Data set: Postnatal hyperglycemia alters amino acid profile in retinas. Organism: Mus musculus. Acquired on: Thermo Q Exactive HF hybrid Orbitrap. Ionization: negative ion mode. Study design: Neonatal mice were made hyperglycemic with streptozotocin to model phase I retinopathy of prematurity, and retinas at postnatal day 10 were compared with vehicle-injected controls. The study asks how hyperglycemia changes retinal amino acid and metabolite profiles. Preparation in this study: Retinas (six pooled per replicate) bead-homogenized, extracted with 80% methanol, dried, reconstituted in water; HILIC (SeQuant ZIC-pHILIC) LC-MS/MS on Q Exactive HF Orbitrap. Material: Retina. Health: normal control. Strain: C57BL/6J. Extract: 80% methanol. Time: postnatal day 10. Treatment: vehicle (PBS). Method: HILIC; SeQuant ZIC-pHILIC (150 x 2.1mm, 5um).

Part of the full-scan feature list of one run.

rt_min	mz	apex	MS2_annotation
6.93	136.0270	2.7e5
6.95	135.0299	2.4e7
6.95	89.0383	1.5e6
7.00	271.0694	2.7e5
7.00	135.0013	2.4e5
7.02	89.0229	2.0e8
7.02	135.0578	1.8e5
7.04	89.0380	2.6e6
7.04	89.0077	2.6e6
7.04	293.0514	1.4e6
7.04	270.9752	1.8e5
7.06	288.9857	5.2e5
7.06	189.0566	2.4e5
7.08	87.0076	3.4e5
7.08	315.0333	3.3e5
7.10	89.0229	2.2e8
7.10	187.0409	8.8e6
7.10	106.0397	5.5e6
7.10	221.0115	2.2e6
7.10	186.0446	2.1e6
7.10	107.0350	1.5e6
7.10	109.0394	5.5e5
7.10	132.0555	4.6e5
7.10	145.0507	3.2e5
7.10	163.0613	3.2e5
7.10	131.0350	2.2e5
7.10	148.0504	2.1e5
7.10	133.0507	2.1e5
7.10	157.0508	1.8e5
7.10	120.0554	1.7e5
7.13	71.0126	1.8e5
7.15	157.0120	7.2e5
7.15	91.0387	4.5e5
7.17	89.0074	1.7e6
7.17	83.0239	3.6e5
7.17	197.0047	2.6e5
7.19	89.0078	1.6e6
7.19	172.9568	4.3e5
7.28	306.0575	3.3e5
7.32	235.9529	3.7e5
7.36	146.9648	3.4e6
7.41	130.0860	5.3e6
7.41	103.0137	8.2e5
7.41	193.0708	2.7e5
7.44	137.1033	1.1e6
7.44	217.0822	6.9e5
7.44	280.0782	2.3e5
7.46	123.9875	1.9e5
7.48	598.1501	2.0e5
7.51	330.0687	3.0e6
7.56	155.0087	2.4e5
7.58	264.1086	2.1e5
7.58	134.0479	1.8e5
7.61	128.0340	1.1e7
7.61	267.1510	3.6e5
7.61	470.1889	3.5e5
7.61	396.1157	3.5e5
7.61	119.0337	2.6e5
7.65	267.0728	5.2e7
7.65	135.0299	1.1e7
7.65	535.1541	3.3e6	C20H23N8O10-
7.65	268.0706	5.8e5
7.65	160.0604	2.9e5
7.68	266.9932	3.6e5
7.68	267.1535	2.8e5
7.68	289.0551	2.6e5
7.68	803.2364	1.8e5
7.70	92.0242	2.7e5
7.72	351.0555	2.1e5
7.83	557.1361	1.7e5
7.86	137.1033	1.1e6
7.88	178.0711	3.9e5
7.90	187.0714	7.9e5
7.90	116.0705	2.2e5
7.93	144.0291	5.7e5
7.93	215.8369	2.3e5
7.96	126.9038	1.6e6
7.96	126.0184	2.2e5
8.04	146.0447	3.9e6
8.04	176.0013	2.2e5
8.06	93.0446	1.7e5
8.08	148.0426	5.5e6
8.08	154.0564	1.1e6
8.08	137.0344	1.0e6
8.08	119.0338	6.8e5
8.12	203.0816	7.0e6
8.12	225.0638	3.7e5
8.12	429.1540	2.2e5
8.14	189.0395	4.8e6
8.14	124.9902	4.3e6
8.20	185.0211	8.6e5
8.20	317.0180	1.9e5
8.23	189.0758	1.7e5
8.25	106.0398	2.0e6
8.25	107.0351	7.4e5
8.27	83.0239	1.7e5
8.32	155.0451	3.8e5
8.34	171.0652	1.8e5
8.41	242.0777	2.9e6
8.41	110.0347	4.2e5
8.43	151.0250	4.8e6
8.43	75.0075	1.9e5
8.55	243.0617	1.2e6
8.55	163.0601	6.6e5
8.67	150.0409	1.1e7
8.67	323.0730	4.5e5
8.67	301.0911	4.0e5
8.67	133.0144	3.9e5
8.69	383.0465	1.8e5
8.71	191.0187	4.6e6
8.71	129.0181	2.4e6
8.73	172.0230	4.9e5
8.73	152.9946	3.3e5
8.89	172.9569	4.9e5
8.98	116.0704	3.9e6
8.98	122.0843	6.1e5
9.02	282.0838	1.8e7	Guanosine, C10H13N5O5 [M-H]-
9.02	565.1761	9.2e5	C20H25N10O10-
9.02	304.0659	3.2e5
9.05	179.0551	2.2e6
9.05	283.0815	2.5e5
9.16	149.0444	2.7e5
9.23	114.0548	4.8e6
9.25	254.0149	5.8e5
9.25	120.0686	4.7e5
9.35	226.0384	1.9e5
9.39	167.0121	2.0e5
9.39	267.0730	1.9e5
9.43	372.0932	6.1e5
9.43	354.0315	5.8e5
9.43	354.0827	3.2e5
9.43	168.0768	2.3e5
9.45	180.0655	1.6e7
9.45	383.1220	1.7e6
9.45	361.1402	4.2e5
9.45	393.1496	2.3e5
9.48	190.0929	1.4e6
9.48	111.0188	2.9e5
9.50	287.0517	1.6e6
9.50	202.0477	6.3e5
9.58	135.0286	1.2e7
9.58	327.0566	1.2e6
9.63	341.1715	2.2e5
9.65	167.0200	3.3e5
9.75	222.0975	2.5e6
9.75	101.0232	9.8e5
9.75	106.0398	8.1e5
9.75	107.0350	2.8e5
9.75	133.0131	2.3e5
9.77	158.0447	2.3e5
9.82	245.0426	2.0e6
9.84	191.0551	2.2e5
9.88	179.0551	3.7e5
9.90	383.1140	5.5e5
9.90	307.0667	2.3e5
9.98	320.0918	5.3e5
9.98	123.9009	3.3e5
10.02	215.0320	5.8e5
10.07	217.0292	1.8e5
10.11	102.0548	2.4e5
10.11	214.7823	2.4e5
10.11	216.7799	2.0e5
10.14	270.9455	1.3e6
10.16	80.9156	5.3e5
10.18	165.0393	1.4e6
10.18	145.0131	9.6e5
10.18	78.9177	4.9e5
10.18	132.8666	4.6e5
10.20	226.0118	7.6e5
10.20	92.9268	6.8e5
10.20	326.0644	5.4e5
10.20	189.0031	3.9e5
10.20	290.0878	3.7e5
10.20	210.9308	3.1e5
10.20	174.0398	2.0e5
10.23	208.9338	8.6e5
10.23	94.9239	4.3e5
10.26	96.9685	1.2e7
10.26	157.0356	2.8e6
10.26	193.0124	6.0e5
10.26	174.8279	2.7e5
10.26	117.0181	1.9e5
10.28	170.8322	1.4e6
10.28	168.8352	8.5e5
10.28	228.0086	2.6e5
10.30	226.9957	1.6e7
10.30	217.0476	1.6e6
10.30	227.9991	1.1e6
10.30	208.9850	9.8e5
10.30	146.0447	6.4e5
10.30	308.0983	5.9e5
10.30	99.0075	5.6e5
10.30	142.9974	5.4e5
10.30	134.8637	2.5e5
10.37	115.0024	2.4e5
10.41	181.0708	8.0e5
10.46	106.0398	5.5e5
10.46	275.0536	2.0e5
10.51	123.9009	3.4e5
10.53	90.9701	2.7e5
10.56	172.9569	2.8e5
10.58	195.0501	3.5e6
10.61	71.0126	2.2e5
10.61	387.0779	2.1e5
10.61	347.0253	1.7e5
10.63	111.0075	4.0e5
10.63	112.9867	2.4e5
10.66	165.0393	1.8e6
10.66	383.0463	1.7e5
10.68	254.0149	9.0e5
10.71	181.0279	7.0e5
10.71	382.5501	2.1e5
10.73	147.0287	4.6e5
10.73	209.0295	2.0e5
10.78	346.0554	2.8e6
10.78	190.0348	2.6e5
10.80	310.0777	1.8e6
10.83	292.0671	6.9e5
10.83	173.0081	5.5e5
10.83	294.0287	3.0e5
10.85	118.0497	5.7e6
10.85	130.0500	1.1e6
10.85	123.0602	6.2e5
10.88	318.0955	3.2e6
10.88	256.0951	3.7e5
10.88	328.0783	3.2e5
10.88	197.0211	2.9e5
10.88	346.0888	2.9e5
10.88	88.0244	2.1e5
10.88	131.0579	2.0e5
10.90	171.0054	1.5e6
10.93	387.1649	1.1e6
10.93	130.0881	3.0e5
10.95	121.0283	1.3e6
10.98	165.0182	8.4e6
10.98	154.0611	5.1e6
10.98	163.0724	7.3e5
11.00	88.0391	4.5e7
11.00	130.0609	3.7e7
11.00	261.1312	3.5e6
11.00	89.0425	1.5e6
11.00	112.0504	1.0e6
11.00	106.0398	9.6e5
11.00	392.2011	9.5e5
11.00	152.0430	4.9e5
11.00	283.1133	4.5e5
11.00	131.0580	3.3e5
11.00	107.0351	2.6e5
11.03	88.0537	4.6e5
11.03	88.0238	4.1e5
11.03	196.0276	2.7e5
11.03	662.1025	2.2e5
11.05	130.0337	2.9e5
11.08	341.0510	3.2e5
11.10	367.0514	4.4e5
11.10	107.0351	2.3e5
11.13	174.0161	1.0e6
11.15	175.0236	1.3e8
11.15	351.0565	1.3e7
11.15	115.0025	1.3e6
11.15	365.0357	2.0e5
11.15	197.0059	1.8e5
11.15	79.9561	1.8e5
11.17	87.0076	1.8e6
11.17	385.0624	1.9e5
11.20	174.9814	1.0e6
11.20	124.0306	7.9e5
11.23	300.0391	6.0e6
11.23	125.0052	6.5e5
11.23	93.9718	3.3e5
11.23	425.0540	1.9e5
11.27	161.0445	1.4e6
11.27	106.0398	4.5e5
11.27	124.0813	1.8e5
11.30	359.0425	4.7e6
11.30	358.0461	1.0e6
11.30	188.0555	7.0e5
11.30	250.0204	3.0e5
11.30	337.0774	2.4e5
11.30	124.0555	2.1e5
11.33	271.0037	6.5e5
11.36	123.9809	2.6e6
11.36	123.9811	2.1e6
11.36	124.0309	1.9e6
11.36	125.0055	1.7e6
11.36	374.0363	1.1e6
11.36	543.0414	5.3e5
11.36	83.4937	3.0e5
11.36	145.0290	2.8e5
11.36	248.9505	2.7e5
11.36	668.0562	2.3e5
11.36	293.0115	1.7e5
11.39	124.0059	2.5e8
11.39	249.0215	3.8e7
11.39	125.0094	5.2e6
11.39	499.0514	5.0e6
11.39	79.9562	2.6e6
11.39	167.9961	2.6e6
11.39	149.9855	2.6e6
11.39	624.0664	1.2e6
11.39	93.9718	1.0e6
11.39	108.0113	8.9e5
11.39	749.0816	6.4e5
11.39	152.5335	5.7e5
11.39	250.0209	3.6e5
11.39	874.0966	2.9e5
11.39	418.0264	2.8e5
11.39	556.1059	2.2e5
11.42	306.0761	9.1e6
11.42	431.0908	3.0e6
11.42	124.0313	2.3e6
11.42	249.0938	2.5e5
11.45	123.9815	2.0e6
11.45	125.0032	7.5e5
11.45	145.0297	2.6e5
11.48	145.0607	3.1e7
11.48	270.0762	8.7e5
11.48	127.0500	7.9e5
11.48	123.9306	2.0e5
11.48	314.0660	1.7e5
11.50	163.9989	2.1e5
11.50	146.0576	1.8e5
11.52	145.0927	2.5e5
11.60	271.0602	7.2e5
11.60	146.0758	3.9e5
11.62	286.0599	7.5e5
11.62	110.9841	6.1e5
11.62	124.0316	4.7e5
11.65	146.0132	7.3e5
11.65	299.0551	2.1e5
11.67	131.0450	1.9e6
11.67	152.0585	9.6e5
11.67	307.0731	6.0e5
11.67	293.0422	1.8e5
11.70	146.0446	8.7e7
11.70	128.0341	3.7e6
11.70	168.0268	5.5e5
11.70	147.0417	2.7e5
11.70	315.0807	1.9e5
11.72	173.9974	6.8e5
11.72	174.0800	5.4e5
11.72	476.1650	2.0e5
11.72	106.0398	1.9e5
11.75	174.0396	9.0e7
11.75	102.0548	6.5e6
11.75	130.0497	2.4e6
11.75	329.1115	2.0e6
11.75	156.0291	2.7e5
11.75	175.0371	2.5e5
11.78	95.9606	6.6e5
11.78	173.9988	4.7e5
11.78	167.0343	2.9e5
11.80	244.0586	1.2e7
11.80	96.9684	5.6e6
11.80	182.0577	3.9e6
11.80	78.9578	1.3e6
11.80	122.9841	6.3e5
11.80	174.0820	6.0e5
11.80	114.0185	4.2e5
11.80	427.1248	1.9e5
11.83	152.0107	4.3e5
11.83	300.0486	2.4e5
11.87	161.0445	1.8e5
11.89	315.0960	4.4e5
11.92	160.0605	7.7e5
11.92	166.0282	3.1e5
11.95	115.0025	5.0e5
11.95	247.0389	4.0e5
11.95	154.0111	3.9e5
11.97	132.0289	5.4e7
11.97	88.0392	3.2e6
11.97	137.0394	1.8e6
11.97	225.0986	8.8e5
11.97	287.0494	2.8e5
12.00	132.0556	4.9e5
12.00	206.0120	2.0e5
12.00	162.0220	1.9e5
12.02	171.0053	3.1e6
12.02	74.0235	2.7e6
12.02	304.0436	7.0e5
12.02	132.0567	4.5e5
12.02	362.0493	2.0e5
12.04	175.0238	8.8e5
12.06	214.0477	5.1e6
12.06	229.0112	3.3e6
12.06	224.0228	3.8e5
12.09	135.0287	8.9e5
12.09	426.0220	8.3e5
12.09	362.0315	1.7e5
12.11	104.0341	2.7e6
12.11	207.0138	2.8e5
12.13	112.0392	4.7e6
12.13	190.0170	4.2e6
12.13	194.0241	5.3e5
12.13	382.0451	1.8e5
12.13	108.0412	1.8e5
12.16	115.0429	6.0e5
12.19	323.0282	1.2e6
12.19	381.0430	4.2e5
12.21	606.0747	3.2e6
